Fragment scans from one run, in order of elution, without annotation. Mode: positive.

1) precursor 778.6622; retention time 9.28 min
193.0163	53;
209.0106	33;
221.0480	241;
237.0416	48;
461.2940	114;
473.3278	357;
491.3425	92;
713.5641	57;
725.6122	232;
731.5782	58;
743.6219	999;
760.6569	51;
761.6298	96;
778.6641	905

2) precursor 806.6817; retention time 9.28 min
184.0731	231;
495.4395	237;
507.4070	61;
521.4544	111;
549.4898	328;
575.5048	464;
577.5213	469;
603.5311	118;
623.4959	95;
721.4707	56;
747.4819	58;
747.5007	98;
789.6604	76;
806.6834	999

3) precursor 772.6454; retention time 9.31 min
161.1433	67;
184.0733	135;
473.3639	99;
499.3801	173;
501.3963	286;
549.4861	690;
549.5302	107;
687.5693	24;
755.5370	50;
772.6368	999

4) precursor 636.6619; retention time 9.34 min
267.1871	56;
268.1970	23;
268.2039	56;
268.2987	211;
286.3120	35;
368.3720	40;
618.6514	409;
636.6605	999

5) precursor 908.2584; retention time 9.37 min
282.0579	18;
355.0811	81;
356.0626	151;
431.0939	44;
576.5201	26;
863.4995	63;
893.6592	32;
893.7191	384;
908.2566	999

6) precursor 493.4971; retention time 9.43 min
69.0717	125;
71.0868	32;
135.1148	87;
135.1230	44;
219.2127	55;
493.4951	999

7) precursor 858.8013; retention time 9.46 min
195.0367	63;
313.2758	65;
547.4724	582;
549.4876	999;
573.4855	54;
575.5031	647;
577.5176	35;
585.4473	73;
587.4733	38;
599.5040	110;
601.5178	81;
793.5604	45;
823.6899	62;
841.6924	313

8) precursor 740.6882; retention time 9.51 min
439.3750	172;
440.3824	369;
441.3866	346;
465.3940	271;
466.3977	783;
467.4023	999;
468.4135	236;
469.4155	236;
495.4370	268;
523.4612	254;
550.4902	207;
551.4911	452;
578.5233	242;
579.5222	384

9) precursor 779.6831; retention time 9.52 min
59.0657	72;
221.0484	87;
222.0539	59;
467.4061	56;
473.3297	76;
474.3330	160;
493.4259	68;
519.4415	63;
521.4443	67;
523.3721	60;
575.4967	88;
744.6237	665;
777.1489	52;
779.6808	999

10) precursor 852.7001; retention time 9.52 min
184.0719	45;
531.4395	50;
533.4555	65;
555.4428	48;
557.4526	28;
559.4741	28;
595.4783	29;
597.5030	35;
599.5060	31;
767.6254	42;
770.6408	155;
819.6530	181;
835.6830	86;
852.6943	999

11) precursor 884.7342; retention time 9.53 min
339.2921	18;
549.4887	19;
573.4862	248;
575.5015	594;
597.4841	29;
599.5012	30;
601.5153	31;
625.5181	111;
867.7049	136;
884.7273	999

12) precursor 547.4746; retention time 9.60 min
148.8902	31;
295.1919	43;
305.1309	44;
427.0149	78;
487.0371	102;
547.4684	999

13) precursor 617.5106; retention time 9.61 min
323.1185	41;
423.1724	450;
617.5139	999

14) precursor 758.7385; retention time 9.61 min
124.9995	31;
184.0727	999;
740.5987	50;
756.1531	31;
756.2419	54;
758.7390	209

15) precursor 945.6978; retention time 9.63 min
501.3608	33;
605.5450	12;
626.5248	37;
885.5820	73;
903.5103	7;
904.5622	22;
945.6950	999

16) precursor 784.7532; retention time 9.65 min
184.0734	416;
236.2349	16;
262.2647	20;
264.2701	170;
502.4924	102;
502.5190	56;
516.4012	13;
528.5046	23;
781.1431	16;
782.0734	48;
782.1622	65;
784.7524	999

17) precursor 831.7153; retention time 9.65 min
59.0649	70;
59.0754	35;
184.0807	34;
519.4398	48;
541.4210	44;
545.4563	20;
577.5333	15;
625.5201	79;
724.3495	23;
814.6762	36;
821.6606	444;
829.0070	55;
831.7129	999

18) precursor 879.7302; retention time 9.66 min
184.0728	20;
560.4673	23;
566.5216	23;
581.4468	71;
585.4811	71;
586.5004	24;
592.5197	55;
622.5068	24;
819.4637	28;
821.6639	192;
821.6956	23;
862.6923	57;
862.7182	29;
879.7224	999

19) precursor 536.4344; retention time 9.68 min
81.0724	49;
93.0703	79;
133.1004	63;
145.0998	262;
147.0657	148;
159.1144	69;
169.0999	283;
183.1162	37;
197.1346	153;
211.1552	119;
277.1998	181;
375.3444	53;
467.3707	118;
536.4388	999

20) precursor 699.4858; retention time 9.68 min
95.0891	15;
120.9662	17;
253.2538	18;
579.5374	197;
601.5159	290;
601.5480	19;
699.4917	999

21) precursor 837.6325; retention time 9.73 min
184.0718	26;
448.9892	9;
468.4171	10;
550.4801	15;
550.4941	5;
571.4826	21;
577.5211	41;
577.5432	16;
578.5029	16;
578.5233	42;
578.5657	21;
654.6172	45;
837.6381	999

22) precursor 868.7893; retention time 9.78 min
261.2212	63;
311.2589	33;
337.2756	31;
523.4587	32;
547.4714	40;
569.4586	50;
571.4721	917;
573.4885	999;
575.5018	40;
597.4886	866;
599.5049	101;
833.7040	82;
847.6779	33;
851.7131	611

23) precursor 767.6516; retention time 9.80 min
467.4096	324;
468.4130	500;
493.4254	559;
494.4286	999;
495.4406	159;
496.4445	297;
521.4561	200;
522.4588	398;
523.4725	87;
524.4742	193;
549.4870	138;
550.4905	396;
577.5170	213;
578.5224	626

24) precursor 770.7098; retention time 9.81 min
468.4153	177;
470.4197	100;
493.4236	88;
493.4384	86;
494.4241	151;
495.4296	138;
496.4391	221;
497.4314	109;
522.4511	92;
525.4709	105;
550.4932	133;
578.5190	134;
580.5194	101;
770.7051	999

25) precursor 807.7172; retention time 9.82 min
59.0646	112;
184.0747	64;
493.4209	117;
495.4383	60;
519.4373	120;
521.4538	194;
547.4684	91;
547.5029	24;
549.4865	134;
575.4863	28;
575.5078	72;
603.5322	22;
790.6892	27;
807.7156	999

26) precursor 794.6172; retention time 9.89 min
494.4283	399;
495.4334	742;
496.4392	503;
497.4488	461;
520.4455	999;
521.4512	866;
523.4672	546;
549.4866	509;
550.4912	468;
576.5035	375;
577.5118	554;
578.5270	421;
579.5251	504;
794.6070	443

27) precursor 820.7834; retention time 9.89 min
520.4436	341;
521.4523	632;
522.4593	957;
523.4627	999;
546.4592	603;
547.4642	826;
548.4752	454;
549.4777	536;
574.4896	345;
575.4962	519;
576.5064	442;
577.5097	603;
603.5261	315;
803.7021	338

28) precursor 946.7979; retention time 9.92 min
203.1789	65;
337.2747	119;
338.2769	105;
600.5057	127;
601.5103	116;
623.5015	258;
624.5054	902;
625.5080	999;
626.5258	117;
627.5245	97;
648.5086	125;
649.5104	160;
899.7012	70;
929.7502	409

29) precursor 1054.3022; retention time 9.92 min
184.0745	104;
185.0750	33;
207.0307	24;
221.0817	28;
267.0081	18;
281.0480	26;
355.0689	181;
429.0881	98;
503.1045	23;
503.1163	74;
624.4987	19;
624.5281	28;
625.5148	42;
1054.2924	999

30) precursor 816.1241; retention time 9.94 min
184.0720	141;
324.9096	99;
340.8978	49;
427.0102	462;
428.0150	440;
446.0193	67;
501.9276	59;
603.0338	440;
604.0322	999;
621.0460	227;
621.0755	44;
621.0953	40;
622.0492	787;
798.0690	989

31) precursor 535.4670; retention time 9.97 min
93.0733	29;
161.1344	13;
195.0383	85;
197.0803	317;
219.2389	30;
237.1099	70;
263.1310	49;
500.2205	91;
503.3456	159;
531.1579	47;
535.4749	999

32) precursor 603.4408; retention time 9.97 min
119.0877	31;
121.1120	24;
187.1470	30;
197.0834	248;
211.0909	42;
247.2445	68;
265.2564	35;
331.1954	13;
409.0810	44;
409.1109	58;
603.4403	999

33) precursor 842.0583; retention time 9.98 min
237.2410	66;
262.2565	70;
264.2660	70;
265.2668	140;
266.2843	281;
453.9755	138;
551.4888	101;
551.5109	228;
629.9954	487;
824.0091	186;
824.0516	495;
838.6996	999

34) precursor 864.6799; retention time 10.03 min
197.0794	42;
262.2516	109;
549.4863	181;
577.5186	999;
584.4637	31;
584.5736	88;
605.5485	128;
743.4661	37

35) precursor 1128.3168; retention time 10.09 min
221.0845	24;
266.9991	18;
281.0533	42;
295.1066	20;
341.0253	21;
355.0718	132;
369.1306	14;
415.0431	16;
429.0903	115;
489.0589	14;
503.1082	46;
1095.2522	14;
1124.7444	10;
1128.3148	999

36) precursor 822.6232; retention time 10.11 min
521.4573	180;
522.4606	480;
523.4667	594;
524.4752	466;
525.4792	394;
547.4728	270;
548.4768	846;
549.4812	999;
550.4910	462;
551.4953	485;
576.5071	483;
577.5109	598;
578.5229	165;
579.5242	278

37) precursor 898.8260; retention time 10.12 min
575.5026	383;
576.5076	999;
577.5105	947;
598.4913	197;
599.4974	275;
600.5084	189;
601.5135	275;
602.5243	115;
603.5242	148;
624.5071	202;
625.5126	285;
626.5251	127;
627.5244	182;
881.7520	676

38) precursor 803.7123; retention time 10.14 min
313.2790	47;
473.3309	97;
473.4289	75;
523.4731	198;
547.4724	227;
575.4951	63;
575.5249	39;
577.5242	39;
603.5508	50;
743.4785	44;
743.6258	116;
785.5818	34;
785.6989	142;
803.7047	999

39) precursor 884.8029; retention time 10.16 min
561.4874	166;
563.5027	612;
575.5032	203;
585.4882	526;
587.5026	782;
589.5168	999;
597.4869	460;
599.5036	706;
601.5206	142;
611.5082	235;
613.5171	153;
625.5176	248;
866.8312	313;
867.7417	830

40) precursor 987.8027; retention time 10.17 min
195.0366	73;
597.4911	32;
625.5162	32;
647.4935	50;
851.7130	38;
877.7120	38;
902.7260	999;
927.7073	146;
927.7499	372;
929.7543	248;
951.7386	227;
951.7773	75;
987.7920	170

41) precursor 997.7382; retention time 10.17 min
168.9854	211;
195.0368	999;
369.3481	171;
539.4271	108;
575.5090	130;
575.5191	139;
576.5010	121;
602.5237	228;
650.5331	410;
651.5356	118;
652.5363	356;
877.7178	413;
901.7200	139;
939.7094	178

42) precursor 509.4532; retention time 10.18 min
116.9676	117;
135.0963	28;
195.0356	17;
509.4568	999

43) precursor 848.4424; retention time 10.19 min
548.4721	275;
549.4877	385;
550.4911	699;
551.4989	342;
552.5057	354;
573.4879	499;
574.4891	999;
575.4994	534;
576.5073	561;
577.5103	228;
578.5234	157;
602.5206	169;
830.7279	162;
831.7301	126

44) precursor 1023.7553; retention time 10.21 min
116.9676	81;
195.0357	999;
339.2848	54;
625.5198	333;
651.5610	38;
865.7282	229;
877.7034	131;
877.7395	99;
879.7326	66;
903.7292	267;
1023.7588	786

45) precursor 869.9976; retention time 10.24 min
237.2469	376;
264.2738	423;
265.2709	450;
313.2662	345;
525.4664	559;
551.5157	458;
577.5203	754;
581.5511	314;
586.5845	456;
589.6104	592;
599.4804	358;
599.4996	796;
855.7469	999;
855.7679	476

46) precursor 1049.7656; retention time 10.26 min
116.9684	75;
195.0357	999;
577.5135	58;
645.4832	31;
649.5212	61;
927.7419	715;
1049.7761	907

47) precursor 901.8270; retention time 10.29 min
577.5135	362;
578.5148	241;
599.5020	428;
600.5075	335;
601.5125	937;
602.5156	796;
603.5294	837;
604.5338	611;
605.5414	354;
606.5428	316;
625.5171	231;
627.5266	357;
628.5266	302;
884.7662	999

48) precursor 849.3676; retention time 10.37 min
549.4871	481;
550.4913	46;
551.5026	399;
552.5067	41;
575.5029	999;
576.5070	87;
577.5181	373;
578.5217	39;
603.5326	88;
831.7413	30

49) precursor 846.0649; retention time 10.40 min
135.1174	113;
236.2401	100;
264.2732	211;
265.2723	317;
548.4599	76;
563.5019	308;
575.4958	155;
586.5942	157;
588.5911	314;
589.5668	157;
591.5577	236;
603.5426	239;
785.6696	999;
842.7118	282

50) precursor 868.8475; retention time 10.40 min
236.2392	15;
262.2533	88;
264.2690	134;
392.3861	7;
584.5799	9;
586.5915	61;
586.6395	5;
612.6036	81;
614.6308	28;
626.5166	8;
868.8489	999

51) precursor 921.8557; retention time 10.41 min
247.2403	46;
265.2523	104;
339.2903	77;
575.5055	87;
577.5172	112;
599.5013	80;
601.5195	999;
603.5344	836;
627.5311	110;
879.7468	45;
883.7813	145

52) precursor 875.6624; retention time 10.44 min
552.5072	55;
563.5043	49;
573.4867	47;
574.4929	72;
575.5028	568;
576.5065	857;
577.5186	569;
578.5219	928;
580.5364	55;
601.5186	527;
602.5224	999;
603.5342	73;
604.5355	108;
858.7621	193

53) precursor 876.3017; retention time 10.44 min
263.2381	45;
552.5055	61;
574.4932	71;
575.5035	412;
576.5065	818;
577.5184	464;
578.5220	880;
579.5341	61;
580.5342	70;
601.5180	424;
602.5219	999;
603.5309	70;
604.5358	97;
858.7675	175

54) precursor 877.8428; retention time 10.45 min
575.4973	169;
576.5064	444;
577.5114	786;
578.5161	999;
579.5251	740;
580.5287	630;
581.5412	68;
601.5191	83;
602.5201	361;
603.5241	794;
604.5291	799;
605.5417	81;
606.5447	69;
860.7746	196

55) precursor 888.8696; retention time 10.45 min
575.5031	54;
589.5188	999;
591.5339	471;
601.5187	526;
603.5336	336;
615.5330	40;
617.5504	33;
871.7739	98

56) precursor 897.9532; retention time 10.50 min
264.2671	111;
265.2758	63;
578.5258	42;
612.5085	68;
615.5280	104;
615.6157	68;
616.6306	43;
617.6584	43;
626.5178	65;
627.5560	43;
880.7430	38;
894.7609	999;
894.8190	68;
894.9167	78

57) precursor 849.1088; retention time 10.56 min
549.4884	653;
551.5070	592;
563.5038	64;
575.4730	32;
575.5025	999;
575.5336	57;
577.5149	764;
577.5580	32;
603.5273	32;
603.5515	50

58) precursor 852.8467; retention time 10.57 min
550.4917	62;
551.5016	221;
552.5067	519;
553.5095	500;
577.5190	253;
578.5224	850;
579.5255	999;
580.5364	39;
581.5403	42;
607.5536	33

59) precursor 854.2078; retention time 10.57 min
550.4908	38;
551.4978	141;
552.5062	344;
553.5087	477;
554.5137	270;
577.5187	135;
578.5201	522;
579.5244	999;
580.5281	584;
581.5382	34

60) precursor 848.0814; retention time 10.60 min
133.1011	48;
247.2448	262;
369.3534	120;
548.4709	195;
549.4943	439;
550.5012	488;
565.5135	841;
573.5038	747;
574.5245	399;
576.5092	299;
577.5105	999;
577.5206	699;
591.5287	303;
830.7432	360

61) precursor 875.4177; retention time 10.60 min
575.4878	32;
575.5126	303;
576.5193	65;
577.5226	973;
579.5331	181;
601.5200	66;
603.5391	999;
604.5508	67

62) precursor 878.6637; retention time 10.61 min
265.2521	51;
575.5023	149;
576.5069	181;
577.5170	674;
578.5229	999;
579.5270	938;
580.5358	151;
581.5412	101;
603.5329	426;
604.5388	713;
605.5417	644;
606.5533	46;
861.7838	52;
876.7997	57

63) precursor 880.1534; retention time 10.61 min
576.5063	94;
577.5142	287;
578.5216	636;
579.5262	999;
580.5302	803;
581.5414	130;
582.5447	102;
603.5356	56;
604.5384	323;
605.5416	689;
606.5450	608;
607.5594	36;
608.5623	45;
862.7884	59

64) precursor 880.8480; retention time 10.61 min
576.5122	67;
577.5110	233;
578.5228	531;
579.5242	804;
580.5329	999;
581.5342	544;
582.5453	131;
583.5450	79;
603.5335	51;
604.5392	162;
605.5400	567;
606.5445	702;
607.5473	433;
608.5601	68

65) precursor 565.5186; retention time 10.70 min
71.0878	32;
83.0885	17;
85.1026	17;
95.0926	18;
116.9686	78;
184.8775	17;
195.0381	108;
329.0088	11;
371.0554	324;
565.5215	999

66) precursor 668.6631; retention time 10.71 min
147.1177	33;
161.1326	34;
369.3520	412;
370.3559	999;
371.3594	694

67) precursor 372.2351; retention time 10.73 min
116.9685	670;
117.9725	179;
134.9810	96;
147.1131	134;
148.1199	201;
184.8549	112;
195.0360	648;
196.0398	999;
269.9506	181;
312.0031	292;
329.0138	499;
330.0102	450;
354.0533	181;
356.0808	104

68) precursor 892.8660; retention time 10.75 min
577.5190	784;
578.5236	166;
579.5259	187;
590.5234	138;
591.5319	334;
592.5380	425;
593.5464	999;
604.5350	172;
605.5444	225;
607.5637	94;
618.5535	182;
619.5632	840;
827.6653	92;
857.7079	92

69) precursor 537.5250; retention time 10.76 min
57.0854	38;
71.0898	42;
85.1081	108;
281.0542	84;
537.5204	999

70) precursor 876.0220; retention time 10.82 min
575.5020	617;
576.5073	961;
577.5155	419;
578.5180	650;
578.5620	107;
601.5161	482;
602.5231	999;
604.5416	149;
605.5482	61;
799.6263	70;
815.6237	58;
827.6613	61;
857.7028	167;
858.7584	234

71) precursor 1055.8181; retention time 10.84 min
195.0358	255;
603.5360	9;
737.9627	13;
871.7735	27;
873.7679	70;
897.7765	25;
909.7752	28;
909.8058	25;
910.7905	33;
981.6711	15;
995.5045	15;
995.6706	59;
1052.5012	8;
1055.8217	999

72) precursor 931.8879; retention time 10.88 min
601.5195	173;
602.5227	338;
603.5376	176;
604.5369	346;
605.5490	178;
606.5543	385;
629.5502	323;
630.5537	685;
631.5657	434;
632.5701	999;
633.5825	232;
634.5851	514;
658.5864	217;
914.8253	234

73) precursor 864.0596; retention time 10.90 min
563.5387	520;
564.5424	999;
577.5195	110;
578.5221	241;
589.5539	439;
590.5590	983;
591.5698	35;
604.5336	36;
846.8033	251

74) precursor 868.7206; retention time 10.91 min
579.5341	311;
580.5383	974;
581.5414	999

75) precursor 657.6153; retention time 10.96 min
147.1164	20;
161.1288	25;
175.1439	13;
229.1970	10;
243.2091	21;
282.0102	17;
289.2713	171;
369.3503	196;
369.3726	29;
370.3527	26;
657.6149	999

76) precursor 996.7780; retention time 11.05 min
577.5179	64;
605.5483	606;
607.5699	454;
633.5605	35;
697.6172	55;
723.6277	80;
846.5431	60;
906.7617	36;
911.8074	999;
911.8558	39;
913.4867	36;
920.6055	54;
938.8174	111;
938.8702	45

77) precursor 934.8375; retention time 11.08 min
576.5087	83;
577.5158	166;
604.5391	152;
605.5475	999;
606.5559	57;
632.5676	105;
633.5799	943;
634.5826	145;
635.5936	915;
636.5977	114;
637.6015	129;
660.6016	79;
661.6077	256;
663.6232	70

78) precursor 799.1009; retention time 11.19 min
217.0180	496;
411.0465	999;
587.0604	91;
605.0759	342;
781.0779	34;
799.1124	118

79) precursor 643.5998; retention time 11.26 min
71.0874	33;
449.2890	19;
449.3617	120;
643.5984	999

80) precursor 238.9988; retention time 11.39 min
105.0341	64;
116.9698	805;
117.9756	236;
118.9760	203;
127.0510	35;
134.9754	144;
154.0917	115;
155.0668	39;
163.0755	238;
195.0380	130;
197.0404	936;
197.1056	73;
239.0000	999

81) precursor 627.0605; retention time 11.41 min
217.0177	156;
239.0006	999;
348.8799	61;
353.0430	67;
393.0384	408;
433.0282	681;
450.9797	69;
540.8861	40;
609.0465	479;
627.0576	321

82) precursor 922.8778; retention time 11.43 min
369.3491	86;
551.5510	40;
577.5199	41;
601.5183	52;
621.5767	42;
623.5793	93;
649.6046	263;
649.6513	87;
651.5989	139;
819.0349	37;
837.6552	49;
871.8087	113;
905.7549	38;
922.8686	999

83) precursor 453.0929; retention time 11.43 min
217.0176	332;
259.0645	999;
453.0995	174

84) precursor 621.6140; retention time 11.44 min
195.0341	250;
223.0490	11;
509.1798	109;
565.2506	35;
621.6174	999

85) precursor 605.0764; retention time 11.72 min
217.0175	999;
411.0457	824;
587.0514	36;
605.0685	123

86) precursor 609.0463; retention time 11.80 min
217.0174	125;
393.0364	999;
609.0483	135

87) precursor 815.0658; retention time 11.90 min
324.9075	64;
427.0118	590;
445.0211	50;
603.0287	999;
621.0400	988;
797.0579	686;
815.0679	442

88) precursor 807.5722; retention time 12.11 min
184.0728	76;
185.0760	10;
452.2229	12;
624.4979	44;
722.4774	207;
744.4587	235;
747.4971	8;
748.4979	74;
807.5712	999

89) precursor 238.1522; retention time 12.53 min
88.9381	77;
114.9521	52;
116.9685	999;
117.9719	483;
134.9787	74;
135.9826	43;
195.0361	404;
196.0394	890;
238.1554	59

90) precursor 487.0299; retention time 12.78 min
146.8744	53;
232.9828	247;
322.9788	32;
324.9067	165;
427.0121	999;
445.0232	117;
487.0311	224

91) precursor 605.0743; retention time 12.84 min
217.0185	999;
411.0470	883;
587.0499	64;
605.0729	134

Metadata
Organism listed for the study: Homo sapiens/Rattus norvegicus
Method: QTOF positive mode
Title: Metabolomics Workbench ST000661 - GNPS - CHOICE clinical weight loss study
